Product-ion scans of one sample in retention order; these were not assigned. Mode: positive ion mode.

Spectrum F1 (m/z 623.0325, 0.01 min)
331.9537 14
393.9703 26
413.9737 17
415.9744 18
455.9860 22
475.9906 22
477.9908 40
540.0054 100
558.0159 35
623.0325 98

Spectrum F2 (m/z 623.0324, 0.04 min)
393.9691 23
413.9773 15
415.9729 14
455.9852 18
475.9934 24
477.9894 43
540.0056 100
541.0084 13
558.0176 37
623.0344 91

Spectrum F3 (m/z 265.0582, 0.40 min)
134.9924 10
136.0597 100
137.0152 10
153.0081 14
163.0446 11
179.0197 12
191.0408 9
197.0346 12
203.0221 9
207.0679 8

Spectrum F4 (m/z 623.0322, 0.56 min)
331.9550 15
393.9694 27
413.9723 17
415.9695 19
455.9893 24
475.9933 23
477.9913 39
540.0077 100
558.0167 49
623.0311 98

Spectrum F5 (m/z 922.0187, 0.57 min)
136.0443 4
192.0145 5
203.0521 13
515.8344 4
616.8801 4
922.0093 100

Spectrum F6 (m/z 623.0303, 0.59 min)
393.9707 22
413.9748 16
415.9697 13
455.9898 20
475.9946 20
477.9907 35
540.0050 100
541.0120 14
558.0146 33
623.0334 86

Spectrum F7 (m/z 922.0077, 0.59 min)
203.0260 50
203.0475 100
204.0557 74

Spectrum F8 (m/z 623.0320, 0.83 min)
331.9524 11
393.9680 21
413.9743 13
415.9760 13
455.9879 18
475.9947 19
477.9868 38
540.0052 100
558.0176 33
623.0336 83

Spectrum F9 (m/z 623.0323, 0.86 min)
331.9518 12
393.9707 23
413.9783 18
415.9723 17
455.9843 22
475.9914 25
477.9884 38
540.0062 100
558.0176 36
623.0310 96

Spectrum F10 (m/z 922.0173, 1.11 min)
183.0369 3
321.0656 3
439.9979 3
450.5377 3
475.8274 3
622.0300 6
646.8188 3
922.0113 100

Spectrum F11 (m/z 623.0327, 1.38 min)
331.9535 14
393.9702 26
413.9776 18
415.9729 17
455.9882 20
475.9935 26
477.9873 40
540.0057 100
558.0165 36
623.0345 90

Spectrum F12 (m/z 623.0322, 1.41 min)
331.9524 13
393.9678 24
413.9774 18
415.9722 15
455.9847 18
475.9929 23
477.9890 39
540.0073 100
558.0156 35
623.0316 87

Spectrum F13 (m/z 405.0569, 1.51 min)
134.0065 7
222.0119 8
223.0052 6
230.0345 9
240.0094 14
248.0427 11
258.0281 100
260.0110 6
276.0501 12
281.0336 6

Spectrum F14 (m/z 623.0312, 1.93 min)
331.9531 15
393.9703 23
413.9754 15
415.9720 15
455.9875 21
475.9938 20
477.9900 44
540.0067 100
558.0152 32
623.0329 90

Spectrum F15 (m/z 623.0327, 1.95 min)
331.9535 14
393.9706 25
415.9718 17
455.9892 21
475.9930 24
477.9892 40
540.0052 100
541.0046 14
558.0161 37
623.0325 92

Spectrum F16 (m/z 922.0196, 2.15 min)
186.0751 3
565.9648 3
789.8760 3
789.9976 3
922.0136 100

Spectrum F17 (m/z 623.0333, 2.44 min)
331.9511 17
393.9704 27
413.9766 18
415.9738 13
455.9899 23
475.9923 29
477.9883 41
540.0056 100
558.0181 38
623.0342 99

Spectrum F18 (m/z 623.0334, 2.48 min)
331.9540 17
393.9713 35
413.9765 21
415.9715 16
455.9875 28
475.9940 30
477.9898 45
540.0060 100
558.0183 39
623.0319 54

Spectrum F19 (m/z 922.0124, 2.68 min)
301.0713 87
301.1170 4
302.0771 20
677.9781 5
922.0142 100

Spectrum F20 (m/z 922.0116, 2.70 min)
249.1191 3
300.9911 5
301.0739 76
301.1205 3
302.0720 17
302.1143 4
303.0705 4
313.0679 3
677.9713 6
922.0087 100

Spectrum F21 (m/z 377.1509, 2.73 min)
162.0873 13
172.0868 13
216.0690 15
243.0862 100
244.0918 14
285.1253 27
313.1155 14
345.1413 16
359.1559 52
360.1629 17

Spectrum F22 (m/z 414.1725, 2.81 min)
114.0643 100
136.0688 5
164.0687 28
216.1317 5
227.1134 5
228.1225 6
255.1128 17
258.0308 6
301.1084 5
331.2176 6

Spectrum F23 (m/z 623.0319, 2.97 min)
331.9536 15
393.9715 21
413.9780 16
415.9723 14
455.9889 18
475.9909 19
477.9873 41
540.0057 100
558.0178 33
623.0321 90

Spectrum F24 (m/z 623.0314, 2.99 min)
393.9691 25
413.9774 19
415.9763 16
455.9883 25
475.9901 27
477.9900 43
540.0054 100
541.0077 14
558.0201 37
623.0300 99

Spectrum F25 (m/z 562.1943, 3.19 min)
165.0908 100
166.0923 10
234.0798 22
235.0760 5
243.1374 5
261.1490 18
262.1502 7
341.1100 6
386.1656 8

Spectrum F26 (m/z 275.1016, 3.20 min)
129.0688 26
131.0827 11
138.0527 10
155.0514 5
156.0821 19
184.0752 55
202.0851 100
203.0849 29
206.9836 5
230.0771 9

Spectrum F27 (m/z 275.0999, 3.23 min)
129.0449 7
129.0695 17
156.0749 14
184.0737 39
185.0742 10
202.0866 100
203.0901 17
204.0879 7
273.1274 7
273.1644 7

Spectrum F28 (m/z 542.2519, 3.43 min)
170.0556 25
172.0688 5
255.1134 6
426.2740 13
427.2799 5
444.2841 100
445.2901 32
446.2893 5

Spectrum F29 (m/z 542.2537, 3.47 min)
170.0522 6
300.2329 5
442.1724 7
442.2655 100
443.2692 30
444.2831 23

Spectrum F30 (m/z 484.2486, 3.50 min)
126.0165 7
159.1121 6
199.1418 6
359.0456 9
362.0291 19
384.2628 24
385.2659 8
386.2802 100
387.2799 24
404.2898 7

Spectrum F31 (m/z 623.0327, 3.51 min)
331.9543 11
393.9714 25
413.9781 14
415.9743 13
455.9912 23
475.9940 23
477.9917 44
540.0053 100
558.0164 37
623.0311 89

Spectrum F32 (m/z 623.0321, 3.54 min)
331.9540 13
393.9697 25
413.9763 16
415.9699 14
455.9879 20
475.9922 20
477.9898 34
540.0049 96
558.0156 32
623.0319 100

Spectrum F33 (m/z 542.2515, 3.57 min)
170.0550 70
171.0589 7
172.0703 10
426.2738 31
427.2792 8
442.2685 8
444.2831 100
445.2867 29

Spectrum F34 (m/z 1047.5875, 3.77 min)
460.2507 73
462.2697 38
478.2589 65
479.2628 29
480.2737 27
494.2517 40
496.2668 100
512.2657 31
514.2834 42
530.2791 29

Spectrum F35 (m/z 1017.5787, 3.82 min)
323.2341 10
448.2500 100
449.2534 28
466.2603 83
467.2643 24
478.2599 14
480.2725 12
484.2739 13
496.2701 13
502.2810 27

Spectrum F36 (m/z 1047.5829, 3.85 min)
462.2641 12
478.2610 58
479.2646 18
480.2681 11
496.2714 82
497.2749 24
498.2809 21
514.2816 100
515.2853 29
532.2934 22

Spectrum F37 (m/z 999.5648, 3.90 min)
337.2498 17
450.2643 21
462.2654 100
463.2680 29
464.2697 9
478.2617 18
480.2758 67
481.2811 20
496.2701 9
498.2845 25

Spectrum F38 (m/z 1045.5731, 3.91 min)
462.2664 100
463.2690 33
478.2607 52
479.2668 18
480.2749 85
481.2794 25
496.2735 20
498.2876 41
532.2947 21
538.2784 45

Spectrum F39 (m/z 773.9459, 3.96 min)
337.2507 4
462.2657 25
463.2701 8
480.2764 100
481.2794 29
482.2778 8
498.2863 18
499.2921 5
516.2970 8

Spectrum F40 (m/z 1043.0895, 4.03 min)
462.2664 35
480.2776 100
481.2813 30
482.2733 10
498.2861 53
499.2891 16
516.2991 50
517.3033 18
538.2812 81
539.2832 26

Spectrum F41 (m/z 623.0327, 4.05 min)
331.9521 13
393.9696 24
413.9774 16
455.9875 22
475.9944 27
477.9891 44
540.0060 100
541.0081 14
558.0177 37
623.0320 98

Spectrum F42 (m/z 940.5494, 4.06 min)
208.0620 6
337.2501 11
371.2175 9
462.2654 57
463.2706 17
480.2772 100
481.2778 32
482.2791 7
498.2856 16
516.2962 7

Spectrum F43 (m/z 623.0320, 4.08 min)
393.9693 22
413.9773 13
415.9723 15
455.9876 20
475.9952 20
477.9893 38
540.0059 100
541.0096 14
558.0155 34
623.0319 93

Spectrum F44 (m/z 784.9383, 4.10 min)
337.2530 16
462.2654 65
463.2705 13
480.2767 97
481.2792 27
498.2830 19
502.2623 15
520.2715 30
538.2775 100
539.2820 36

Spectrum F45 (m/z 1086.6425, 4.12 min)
337.2488 14
373.2724 65
374.2758 25
462.2653 92
463.2684 26
480.2763 100
481.2784 32
498.2852 31
516.2968 38
517.3030 13

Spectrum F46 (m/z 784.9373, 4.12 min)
462.2649 46
463.2684 12
480.2756 76
481.2815 22
498.2861 15
502.2618 12
516.2997 14
520.2720 23
538.2803 100
539.2819 23

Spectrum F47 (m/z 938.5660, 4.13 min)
337.2510 10
462.2660 47
463.2690 14
480.2770 100
481.2809 26
482.2768 7
498.2861 10
516.2961 6

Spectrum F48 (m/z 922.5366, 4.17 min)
337.2524 17
371.2207 40
389.2282 41
407.2400 25
462.2677 100
463.2705 26
480.2766 79
481.2816 19
498.2872 16
516.2966 19

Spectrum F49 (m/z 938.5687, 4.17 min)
337.2482 10
405.2628 26
462.2656 58
463.2700 16
480.1974 7
480.2768 100
481.2759 22
482.2815 8
498.2885 13
516.2972 7

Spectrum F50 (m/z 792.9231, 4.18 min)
337.2520 8
462.2661 44
463.2762 14
480.1747 6
480.2757 100
481.2812 31
482.2838 10
498.2934 11
500.2153 11
538.2756 9

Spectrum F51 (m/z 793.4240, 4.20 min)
337.2481 11
462.2667 39
463.2700 16
480.2783 100
481.2823 29
482.2814 11
498.2875 13
500.2095 10
518.2267 11
538.2831 9

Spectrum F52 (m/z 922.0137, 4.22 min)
208.0611 10
337.2480 20
462.2668 74
463.2691 24
464.2682 8
480.2774 100
481.2782 29
498.2939 11
516.2995 15
922.0129 85

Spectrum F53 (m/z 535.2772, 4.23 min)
148.0036 44
201.1623 17
337.2531 21
462.2630 43
480.2773 65
481.2840 28
484.2459 17
502.2591 100
518.2258 53
520.2704 49

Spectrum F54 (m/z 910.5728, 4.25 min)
208.0634 5
337.2505 11
341.2458 7
462.2657 53
463.2695 15
480.2759 100
481.2791 28
482.2793 8
498.2874 12
516.2969 12

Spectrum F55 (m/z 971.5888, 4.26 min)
462.2652 18
463.2706 6
480.2761 100
481.2791 30
482.2773 9
498.2869 44
499.2904 12
516.2977 54
517.3000 18
518.3002 6

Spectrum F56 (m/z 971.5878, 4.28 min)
416.2789 6
462.2650 18
463.2687 6
480.2762 100
481.2823 30
482.2780 10
498.2871 44
499.2910 13
516.3002 50
517.3018 18

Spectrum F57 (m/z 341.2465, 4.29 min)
199.1298 9
210.0954 11
213.1630 9
227.0783 13
227.1184 37
240.0921 12
241.0960 12
255.1111 100
256.1181 19
341.2438 12

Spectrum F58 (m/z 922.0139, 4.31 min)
337.2487 10
341.2443 12
462.2668 34
463.2495 8
463.2751 9
480.2749 100
481.2820 30
482.2870 6
498.2857 11
922.0197 76

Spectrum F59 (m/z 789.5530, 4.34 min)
339.2289 27
341.2468 100
342.2496 28
357.2390 28
358.2502 11
359.2531 20
369.2414 10
462.2658 13
480.2783 37
481.2751 11

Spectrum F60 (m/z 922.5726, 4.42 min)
208.0628 21
255.2083 12
337.2536 26
371.2564 18
462.2657 76
463.2695 20
478.2643 12
480.2774 100
481.2793 32
498.2887 25

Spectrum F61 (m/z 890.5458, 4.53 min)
208.0627 16
337.2507 19
339.2307 6
357.2407 9
462.2653 60
463.2690 17
464.2805 100
465.2841 24
480.2760 18
482.2887 10

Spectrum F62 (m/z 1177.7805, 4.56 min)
339.2285 32
357.2412 67
375.2509 100
376.2535 30
393.2616 33
430.2980 16
464.2817 66
465.2821 16
466.3116 21
482.2935 21

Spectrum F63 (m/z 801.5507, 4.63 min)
323.2359 20
339.2299 29
341.2456 100
342.2503 26
353.2458 90
354.2478 22
357.2400 29
359.2564 33
371.2554 68
389.2654 19

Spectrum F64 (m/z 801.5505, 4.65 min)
341.2450 100
342.2490 26
359.2553 17
360.2583 4
377.2665 10

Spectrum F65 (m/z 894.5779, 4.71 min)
339.2671 5
341.2460 11
464.2809 100
465.2851 28
466.2814 8
482.2916 14
483.2958 4
500.3019 10

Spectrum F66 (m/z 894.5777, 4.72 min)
339.2653 6
341.2473 9
464.2805 100
465.2846 27
466.2832 9
482.2922 12
500.3019 8

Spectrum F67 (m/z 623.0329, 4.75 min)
331.9531 11
393.9703 23
413.9742 13
415.9724 13
455.9883 19
475.9909 23
477.9884 40
540.0064 100
558.0166 33
623.0319 95

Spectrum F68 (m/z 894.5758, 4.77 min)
339.2661 4
341.2447 9
464.2803 100
465.2848 30
466.2832 9
482.2914 14
483.2957 4
500.3003 10

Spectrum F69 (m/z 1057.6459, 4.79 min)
379.2964 7
464.2817 20
465.2828 6
504.3125 100
505.3172 34
506.3136 10
522.3215 30
523.3238 9
540.3361 14
558.3432 13

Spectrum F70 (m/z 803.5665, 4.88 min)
341.2464 100
342.2504 24
353.2453 4
355.2620 4
359.2547 15
360.2610 5
377.2718 8
417.2593 6

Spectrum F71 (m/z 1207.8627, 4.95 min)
337.2542 6
341.2476 7
355.2610 43
356.2646 12
373.2721 100
374.2762 27
391.2792 6
799.5737 7
817.5838 18
818.5847 6

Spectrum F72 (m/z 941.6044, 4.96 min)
127.1102 32
355.2625 88
373.2705 61
381.3132 80
399.3252 100
400.3270 29
417.3339 78
418.3391 25
435.3447 49
479.2823 29

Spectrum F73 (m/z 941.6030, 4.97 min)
127.1107 23
355.2625 83
373.2710 48
381.3117 86
382.3136 25
399.3268 100
400.3271 30
417.3347 85
435.3448 47
479.2802 32

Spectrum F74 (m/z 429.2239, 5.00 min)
131.0840 2
143.0854 2
147.1053 2
159.1171 2
199.1452 2
255.2042 2
355.2530 3
356.2581 2
367.2259 5
429.2223 100

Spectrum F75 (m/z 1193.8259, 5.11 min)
411.2509 4
413.2641 100
414.2672 26
429.2585 4
431.2760 32
432.2781 8
454.2896 5
803.5439 40
804.5456 21
805.5477 5

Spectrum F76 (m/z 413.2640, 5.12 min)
109.0999 100
145.1026 51
159.1126 86
161.1327 66
171.1163 51
201.1607 55
211.1462 60
215.1778 62
255.2085 70
411.2530 60

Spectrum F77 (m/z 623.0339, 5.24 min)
331.9530 12
393.9680 21
413.9755 17
415.9743 18
455.9847 17
475.9925 23
477.9893 37
540.0056 100
558.0167 34
623.0309 81

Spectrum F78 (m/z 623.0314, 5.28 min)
393.9709 23
413.9759 11
415.9720 17
455.9856 22
475.9933 25
477.9890 38
540.0074 99
541.0013 11
558.0169 35
623.0317 100

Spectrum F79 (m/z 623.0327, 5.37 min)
393.9702 20
413.9772 13
415.9726 14
455.9878 21
475.9920 22
477.9888 40
540.0062 97
541.0099 12
558.0179 32
623.0328 100

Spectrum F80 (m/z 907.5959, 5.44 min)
355.2600 68
356.2609 15
365.3224 13
373.2693 12
383.3278 32
401.3422 19
463.2872 77
464.2894 31
481.2960 100
482.2994 27

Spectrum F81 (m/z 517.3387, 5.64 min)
126.0198 26
159.1144 18
187.1493 15
199.1457 15
201.1669 19
337.2516 26
463.2847 33
464.2859 20
480.2730 30
517.3453 100

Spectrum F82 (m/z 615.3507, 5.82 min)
159.1164 8
161.1257 6
165.0845 6
181.0106 13
199.0213 100
200.0259 7
217.0257 11
439.3191 22
457.3303 26
615.3505 24

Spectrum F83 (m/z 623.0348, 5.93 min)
331.9510 13
393.9705 24
413.9756 16
415.9714 12
455.9884 20
475.9934 26
477.9868 39
540.0082 100
558.0159 33
623.0310 98

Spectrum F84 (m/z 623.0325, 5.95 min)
393.9738 25
413.9750 17
415.9710 17
455.9866 22
475.9901 26
477.9930 40
540.0076 90
541.0092 14
558.0162 40
623.0333 100

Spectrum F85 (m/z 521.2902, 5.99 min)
104.1106 6
125.0009 6
148.0039 11
184.0717 100
203.1769 5
423.3220 23
424.3327 17
441.3295 14
483.3126 8
486.2757 6

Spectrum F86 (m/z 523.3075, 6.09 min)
104.1043 16
120.9527 6
184.0723 100
407.3205 28
408.3276 12
425.3346 24
426.3405 9
443.3433 17
444.3535 6

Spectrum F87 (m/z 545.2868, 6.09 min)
104.1064 5
142.9372 90
144.9337 4
184.0744 4
485.2614 4
545.2863 100

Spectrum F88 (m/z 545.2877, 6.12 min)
142.9372 81
144.9270 4
545.2866 100

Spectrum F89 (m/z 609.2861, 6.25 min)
215.1761 11
245.1268 17
289.1151 100
290.0822 17
290.1197 12
343.1610 82
344.1562 14
361.1819 18
413.3548 12
609.2891 57

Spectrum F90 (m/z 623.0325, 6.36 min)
331.9546 14
393.9697 16
413.9785 18
415.9709 13
455.9846 21
475.9899 21
477.9884 36
540.0064 100
558.0154 31
623.0320 82

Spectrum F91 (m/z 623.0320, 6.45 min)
393.9731 25
413.9780 12
415.9735 18
455.9839 23
475.9975 27
477.9866 34
540.0081 100
541.0042 10
558.0157 42
623.0302 95

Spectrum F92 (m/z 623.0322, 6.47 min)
331.9585 17
393.9683 23
415.9760 14
455.9922 15
475.9922 27
477.9901 49
540.0055 100
541.0110 14
558.0189 41
623.0283 97

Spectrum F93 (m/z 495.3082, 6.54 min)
171.0955 9
171.1149 6
197.1301 8
253.1911 8
455.2745 8
455.3191 19
457.2554 9
457.3302 37
493.3163 11
495.3069 100

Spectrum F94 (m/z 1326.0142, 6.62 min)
457.3269 100
458.3300 28
459.3324 5
891.6675 26
892.6726 14
893.6813 4

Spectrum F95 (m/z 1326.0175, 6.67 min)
127.1106 6
417.3343 6
435.3450 28
436.3485 15
457.3269 100
458.3307 29
870.6888 6
891.6701 38
892.6737 22
893.6779 7

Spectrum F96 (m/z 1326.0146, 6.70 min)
435.3470 15
436.3435 5
457.3268 100
458.3301 30
459.3351 6
891.6702 24
892.6754 16
893.6834 5

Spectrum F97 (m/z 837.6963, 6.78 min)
109.0987 7
125.0960 8
149.1322 7
189.1626 8
255.2066 18
285.2602 14
383.3270 100
384.3331 34
401.3382 57
402.3411 17

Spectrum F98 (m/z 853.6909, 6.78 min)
109.1005 51
110.1052 14
127.1100 100
128.1146 12
363.3078 13
381.3052 23
399.3212 36
400.3206 13
417.3363 29
434.2332 11

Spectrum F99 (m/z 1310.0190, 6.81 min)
457.3283 100
458.3324 30
459.3329 5
475.3338 8
891.6697 17
892.6736 11

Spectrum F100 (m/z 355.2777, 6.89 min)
95.0750 7
109.0951 7
119.0508 6
120.0489 7
147.0051 6
184.0730 14
263.2466 6
264.2774 6
279.2216 6
355.2794 100

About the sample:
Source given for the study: animalia
Mass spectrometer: maXis
Preparation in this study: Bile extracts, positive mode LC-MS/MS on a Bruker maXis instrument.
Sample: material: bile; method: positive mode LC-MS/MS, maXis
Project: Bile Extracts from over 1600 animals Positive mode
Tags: Bile Acids, Animals, Bile Salts
Repository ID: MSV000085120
